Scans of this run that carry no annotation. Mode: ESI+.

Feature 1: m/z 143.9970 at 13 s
68.9824 44
70.0661 43
72.0817 192
84.0809 646
84.9600 999
86.9928 59
102.9688 57
112.1133 98

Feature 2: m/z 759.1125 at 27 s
121.0654 382
138.0926 121
159.0242 35
540.0005 51
622.0300 999
623.0300 100

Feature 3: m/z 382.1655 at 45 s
138.0219 82
156.0331 81
174.0415 68
184.0287 999
185.0318 67
202.0385 892
203.0432 64
220.0481 333
283.0962 161
301.1076 75

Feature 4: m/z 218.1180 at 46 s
84.9611 77
100.0743 89
122.0581 999
137.0596 368
138.0231 118
146.0647 121
156.0117 163
172.0062 95
174.0435 68
190.0175 109

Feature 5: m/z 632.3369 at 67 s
173.1307 87
175.1123 152
212.1040 54
216.0957 54
327.1293 90
614.3242 86
632.3361 999

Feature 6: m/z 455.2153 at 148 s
116.0703 107
120.0443 42
136.0747 31
195.0775 555
196.0801 61
197.0820 34
223.0714 999
224.0728 95
294.1438 89
322.1365 73

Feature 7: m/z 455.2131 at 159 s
116.0715 226
136.0754 94
167.0801 49
195.0770 706
196.0788 94
223.0715 999
224.0745 268
240.1316 51
294.1454 92
322.1416 52

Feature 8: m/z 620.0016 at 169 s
331.9539 86
393.9709 152
413.9752 117
415.9729 132
455.9877 184
475.9944 191
477.9905 311
540.0067 999
541.0084 100
558.0178 286

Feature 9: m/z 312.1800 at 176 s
103.0537 131
120.0816 999
121.0844 95
149.0600 148
158.0936 158
175.1209 146
176.1092 130
187.1442 247
245.1258 100
262.1462 89

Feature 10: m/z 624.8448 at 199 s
477.9894 48
540.0068 108
558.0158 41
622.0283 999
623.0309 163

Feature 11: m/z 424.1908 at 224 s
124.0764 129
180.1022 999
181.1049 92
303.1706 121

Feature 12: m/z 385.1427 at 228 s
124.0752 193
125.0812 98
149.0588 51
162.0928 72
180.1016 999
181.1093 66
260.1241 124
303.1690 50
313.1975 51
383.1971 69

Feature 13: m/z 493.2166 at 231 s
124.0760 60
142.9385 347
162.0909 251
163.0936 41
187.1439 77
206.0815 999
207.0842 85
352.1381 79
373.2347 215
374.2310 44

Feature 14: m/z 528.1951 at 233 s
142.9380 115
263.1385 149
387.1812 232
485.1519 592
486.1524 169
487.1656 110
503.1628 999
504.1664 270
505.1784 570
506.1783 180

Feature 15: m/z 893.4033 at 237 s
271.2061 137
283.2067 33
313.2172 109
314.2187 31
331.2271 999
332.2309 194
333.2331 35
349.2377 438
350.2396 88

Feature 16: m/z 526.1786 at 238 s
369.1742 53
387.1851 92
405.1952 64
423.2070 53
485.1523 519
486.1556 126
487.1518 55
503.1624 999
504.1657 236
505.1628 86

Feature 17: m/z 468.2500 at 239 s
170.0937 57
241.1304 80
271.1447 35
285.1596 192
343.1667 170
344.1727 999
345.1759 216
465.2720 77
466.2778 41
468.2476 84

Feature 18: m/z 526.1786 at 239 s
70.0664 106
285.1264 71
369.1705 72
387.1845 106
405.1935 119
485.1514 547
486.1524 121
487.1676 113
503.1612 999
504.1632 367

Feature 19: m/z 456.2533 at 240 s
70.0643 200
110.0693 158
120.0805 209
161.0913 217
166.0624 281
207.1230 237
235.1198 999
243.1707 400
334.1883 266
423.1992 225

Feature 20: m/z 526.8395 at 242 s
86.0964 393
157.1349 999
171.1140 285
185.1293 279
227.1027 396
242.1509 340
260.1973 408
270.1822 251
486.2917 506
487.2927 235

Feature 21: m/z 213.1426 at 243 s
95.0060 181
111.0377 598
113.0163 331
127.0306 118
129.0483 999
131.0273 156
145.0424 330
179.1017 111
195.1308 151
213.1420 208

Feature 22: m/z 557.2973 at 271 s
162.0917 135
180.1009 53
206.0807 999
207.0837 67
223.1085 434
224.1095 58
273.1222 115
291.1342 255
414.1943 154
416.2132 66

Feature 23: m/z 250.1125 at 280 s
134.0458 398
135.0495 40
152.0598 36
165.0228 168
167.0283 52
182.0495 999
183.0511 79
184.0462 34
194.0488 82

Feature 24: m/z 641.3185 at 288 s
180.1027 725
206.0810 539
280.1189 164
301.1558 119
303.1714 388
308.1123 999
309.1148 186
393.1656 134
398.2104 317
517.2222 229

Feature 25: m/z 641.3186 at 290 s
180.1026 734
293.1496 281
301.1537 369
303.1698 515
308.1136 999
393.1662 220
398.2082 876
429.1630 494
431.1802 316
516.2303 387

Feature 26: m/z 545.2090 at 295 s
166.0841 149
355.2613 695
356.2672 158
407.1640 142
409.1813 999
410.1858 239
422.1876 205
427.1935 426
527.1970 252
545.2104 172

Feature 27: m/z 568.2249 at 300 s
395.2253 420
411.1984 999
412.2026 354
413.2379 655
429.2068 400
470.2601 194
493.1967 628
494.1963 180
509.1610 215
511.2055 455

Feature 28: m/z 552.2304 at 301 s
395.2268 747
396.2313 177
411.2151 106
413.2370 999
414.2388 279
431.2473 336
493.1926 716
494.1966 228
511.2038 529
512.2073 169

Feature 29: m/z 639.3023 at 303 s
301.1548 999
302.1571 205
329.1487 115
413.1699 128
429.1637 517
430.1849 108
431.1831 511
432.1918 128
516.2271 139
639.2981 153

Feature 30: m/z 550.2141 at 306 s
411.2218 353
429.2320 318
447.2431 857
448.2443 198
509.1892 405
510.1925 136
527.1987 999
528.2031 268
529.2017 92
545.2095 290

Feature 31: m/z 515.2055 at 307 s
142.9391 533
165.0934 34
241.1302 70
395.2563 999
396.2585 242
397.2612 34
417.2367 83
435.2471 130
436.2515 52
515.2067 33

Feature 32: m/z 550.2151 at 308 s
411.2203 271
429.2328 431
430.2340 141
447.2453 668
448.2423 169
509.1903 519
527.2000 999
528.2029 187
529.1998 111
545.2080 228

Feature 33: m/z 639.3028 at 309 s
301.1551 999
302.1587 170
303.1599 44
303.1736 47
329.1701 42
413.1682 53
431.1839 191
432.1862 77
595.2816 72
639.3116 54

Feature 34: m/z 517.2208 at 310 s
142.9393 999
170.0933 451
197.1400 151
212.1004 79
224.1004 90
241.1311 837
395.2580 105
397.2664 87
464.2809 75
503.3601 728

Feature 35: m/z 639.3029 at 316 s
166.0858 41
287.1396 94
301.1543 999
302.1573 166
303.1446 45
371.1589 79
413.1718 146
431.1810 454
432.1885 121
639.3010 45

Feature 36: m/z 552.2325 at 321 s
395.2266 712
396.2311 181
413.2381 795
414.2401 211
431.2470 354
493.1944 999
494.1964 291
511.2051 937
512.2070 264
529.2146 421

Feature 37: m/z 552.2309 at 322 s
395.2262 683
413.2369 885
414.2385 255
431.2473 374
493.1929 821
494.1964 289
511.2035 999
512.2078 237
529.2147 795
530.2177 226

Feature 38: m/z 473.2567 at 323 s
135.1180 70
147.1172 98
149.1328 120
161.1323 82
175.1496 79
195.1409 86
261.1863 69
275.2027 125
357.2787 999
358.2836 298

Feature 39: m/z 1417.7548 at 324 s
339.2692 45
357.2798 999
358.2831 260
359.2844 38
375.2900 250
376.2936 60
749.5715 41
767.5800 70
847.5389 39
865.5466 54

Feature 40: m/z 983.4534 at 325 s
397.2725 436
511.2046 179
517.2226 99
529.2157 376
530.2174 114
547.2255 111
787.5171 110
885.4844 999
886.4912 547
887.4861 173

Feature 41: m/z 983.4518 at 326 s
397.2710 729
398.2743 170
511.2069 165
517.2206 197
529.2170 314
530.2180 109
547.2239 151
885.4855 999
886.4880 543
887.4867 210

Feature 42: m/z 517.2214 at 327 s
142.9392 999
144.9345 91
160.9483 50
397.2713 90
413.2386 134
432.2486 58
449.2601 139
450.2601 61
467.2692 50
515.3670 65

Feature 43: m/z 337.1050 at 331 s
124.0772 132
138.0923 78
180.1017 999
181.1046 142
204.0339 277
222.0439 212
224.0588 81
240.0527 186
329.1178 270
337.1032 62

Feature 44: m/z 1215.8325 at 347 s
823.5398 999
824.5431 491
825.5458 149

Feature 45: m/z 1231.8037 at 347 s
411.1974 129
429.2106 73
803.4907 38
821.4984 100
822.5153 35
837.5090 108
838.5133 90
839.5118 999
840.5139 484
841.5192 201

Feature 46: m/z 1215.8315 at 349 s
435.2490 996
436.2521 231
819.5093 719
820.5133 999
821.5185 885
822.5186 358
823.5094 178
825.5246 793
826.5276 434
827.5297 141

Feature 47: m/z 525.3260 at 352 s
149.0965 68
165.0910 755
166.0945 64
245.0478 999
246.0511 135
247.0498 37

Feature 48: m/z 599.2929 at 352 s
471.3057 162
481.2996 314
482.3076 119
499.3112 290
500.3101 112
521.2764 149
563.2723 208
581.2813 416
582.2808 198
599.2927 999

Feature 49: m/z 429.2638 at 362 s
119.0857 51
123.1182 41
165.0884 49
193.1192 42
253.1889 41
395.2979 152
413.3020 46
429.2624 999

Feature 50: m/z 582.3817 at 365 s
165.0915 166
546.3636 999
547.3692 272
548.3689 72
558.0135 56
564.3669 40

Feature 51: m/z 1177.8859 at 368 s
339.2690 133
357.2797 999
358.2829 570
359.2860 72
375.2899 407
376.2933 108
767.5824 71
785.5933 299
786.5965 193
787.6002 50

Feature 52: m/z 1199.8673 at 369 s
415.2830 999
416.2865 261
417.2894 42
433.2935 135
434.2971 34
807.5748 191
808.5781 100

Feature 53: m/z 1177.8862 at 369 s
339.2688 133
357.2796 999
358.2828 533
359.2859 66
375.2898 352
376.2932 94
393.3004 40
767.5822 52
785.5928 258
786.5963 143

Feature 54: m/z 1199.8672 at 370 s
413.2669 212
414.2708 57
415.2828 999
416.2865 259
417.2892 39
433.2935 137
434.2968 33
807.5744 164
808.5784 88

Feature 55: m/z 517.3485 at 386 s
120.0797 40
166.0801 39
215.1780 31
225.1671 31
321.2572 40
339.2741 35
473.2943 63
515.3326 418
515.3918 37
517.3480 999

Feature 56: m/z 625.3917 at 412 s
477.9889 41
540.0062 120
558.0159 39
622.0291 999
623.0325 249

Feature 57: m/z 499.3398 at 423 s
397.2421 86
398.2446 22
415.2540 220
416.2571 29
433.2629 258
434.2671 57
451.2701 338
452.2764 73
497.3567 30
499.3383 999

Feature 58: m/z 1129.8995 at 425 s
149.1326 36
169.1228 32
237.1850 33
323.2765 65
341.2835 134
342.2878 34
359.2948 999
360.2983 252

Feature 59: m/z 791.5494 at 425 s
359.2903 51
397.2371 76
415.2535 547
416.2508 145
433.2634 779
434.2648 219
451.2731 999
452.2790 350
453.2785 44
791.5479 501

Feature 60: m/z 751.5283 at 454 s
590.4215 999
591.4259 310
592.4324 293
593.4263 68
608.4337 231
609.4376 88
610.4465 86
626.4341 72
715.5060 121
716.5114 57

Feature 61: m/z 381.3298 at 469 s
111.0367 109
127.0332 63
129.0478 304
131.0271 60
145.0432 183
146.0435 46
347.2864 62
363.3197 231
364.3230 51
381.3293 999

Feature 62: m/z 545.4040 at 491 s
184.8833 48
545.4047 999

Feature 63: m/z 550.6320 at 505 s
550.6277 999
550.7130 27

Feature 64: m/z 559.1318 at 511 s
223.0652 28
224.0634 25
225.0624 36
283.0488 28
299.0620 36
301.0630 35
355.0703 21
357.0757 63
358.0686 20
559.1313 999

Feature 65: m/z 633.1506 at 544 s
223.0643 46
225.0614 35
283.2604 30
286.0147 22
301.0608 24
355.0686 46
356.0706 61
357.0671 89
358.0666 29
633.1497 999

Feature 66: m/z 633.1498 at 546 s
223.0645 42
225.0620 35
283.2647 36
285.0138 36
301.0580 53
355.0743 43
356.0702 50
357.0697 79
361.0298 34
633.1490 999

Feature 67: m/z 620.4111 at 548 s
331.9515 107
393.9714 176
413.9757 145
415.9732 105
455.9872 159
475.9938 168
477.9895 436
540.0068 999
541.0106 109
558.0167 284

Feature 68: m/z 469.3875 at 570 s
166.1248 98
284.3241 52
450.4265 52
469.3855 999

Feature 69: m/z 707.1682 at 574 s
223.0646 27
224.0646 29
299.0620 32
301.0614 28
355.0701 78
356.0697 48
357.0696 83
361.0278 33
431.0871 28
707.1678 999

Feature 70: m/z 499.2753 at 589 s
162.9052 68
453.4140 51
497.3871 70
499.2736 999

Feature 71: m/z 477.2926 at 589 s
253.0431 999
254.0467 148
255.0501 70
271.0553 135
309.1074 449
310.1082 137
365.1663 243
366.1702 117
461.2621 93
462.2699 63

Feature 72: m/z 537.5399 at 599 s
281.2968 125
282.2793 999
283.2844 186
299.3081 248
318.7931 68
336.8018 69
363.7893 95
365.1685 67
408.7879 77
426.7900 66

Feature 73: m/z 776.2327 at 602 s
223.0633 321
281.0515 177
299.0612 421
355.0713 999
356.0705 371
357.0690 245
359.0255 274
371.0992 342
372.1024 130
429.0896 189

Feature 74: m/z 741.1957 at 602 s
149.0446 319
239.0944 209
281.0527 452
299.0630 999
300.0614 235
341.0166 246
355.0698 254
359.0251 396
360.0250 279
415.0329 327

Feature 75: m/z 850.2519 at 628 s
223.0643 185
299.0630 290
341.0195 142
355.0710 999
356.0702 348
357.0677 204
359.0281 288
371.1004 356
372.1017 140
429.0898 182

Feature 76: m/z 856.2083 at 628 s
281.0526 123
299.0646 108
355.0717 226
356.0706 253
357.0693 261
358.0660 153
371.1024 102
372.0993 127
431.0892 97
856.2068 999

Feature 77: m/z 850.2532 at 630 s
223.0636 247
281.0518 135
285.0114 185
299.0630 301
355.0701 999
356.0706 336
357.0691 191
359.0298 293
371.1014 348
429.0880 226

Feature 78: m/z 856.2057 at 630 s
285.0081 135
299.0603 169
355.0712 309
356.0711 235
357.0671 359
360.0268 136
361.0250 166
371.0971 115
431.0888 153
856.2059 999

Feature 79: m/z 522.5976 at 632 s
80.9506 76
522.5970 999

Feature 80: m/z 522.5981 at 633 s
115.9630 61
190.9027 52
522.5969 999

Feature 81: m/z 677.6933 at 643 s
138.1257 116
166.1230 475
184.1344 256
242.2852 212
270.3151 408
407.3970 130
408.3877 101
435.4307 171
436.4279 80
677.6902 999

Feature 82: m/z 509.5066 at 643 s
226.2171 127
253.2652 130
254.2477 965
255.2506 211
271.2764 193
281.2986 99
282.2805 999
283.2837 239
299.3041 229
310.3132 137

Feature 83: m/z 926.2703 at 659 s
223.0625 224
299.0605 273
355.0693 999
356.0725 424
357.0686 129
359.0273 403
371.1025 405
372.1024 179
429.0884 219
923.0133 172

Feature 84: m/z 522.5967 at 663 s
80.9496 54
522.5994 999

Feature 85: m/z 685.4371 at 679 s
683.4861 8
685.4348 999

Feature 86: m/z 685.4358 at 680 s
684.4440 5
685.4355 999

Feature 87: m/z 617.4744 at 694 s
289.9430 33
477.9876 52
540.0066 102
559.5175 999
560.5222 335
561.5262 69
615.5849 155

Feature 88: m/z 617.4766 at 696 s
477.9914 32
540.0024 66
558.0128 38
559.5175 999
560.5217 332
561.5184 64
615.5800 93

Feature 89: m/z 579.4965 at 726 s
80.9450 44
206.8936 46
579.4952 999

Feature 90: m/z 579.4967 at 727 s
158.9650 62
190.9226 51
206.8966 58
208.8913 82
216.9234 116
577.4119 73
579.4973 999

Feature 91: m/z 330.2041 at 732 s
124.0878 552
165.1147 999
172.8624 956
190.8720 879
202.8731 500
208.8817 670
218.8677 724
226.8888 844
246.8632 666
282.8842 400

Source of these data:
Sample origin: Acinonyx jubatus
Instrument: maXis
Study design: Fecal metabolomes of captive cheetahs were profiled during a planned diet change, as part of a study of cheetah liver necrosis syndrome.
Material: feces
Treatment: diet transition phase 2
Extract: 50% methanol
Method: C18 UHPLC, maXis Q-TOF, positive mode
Study: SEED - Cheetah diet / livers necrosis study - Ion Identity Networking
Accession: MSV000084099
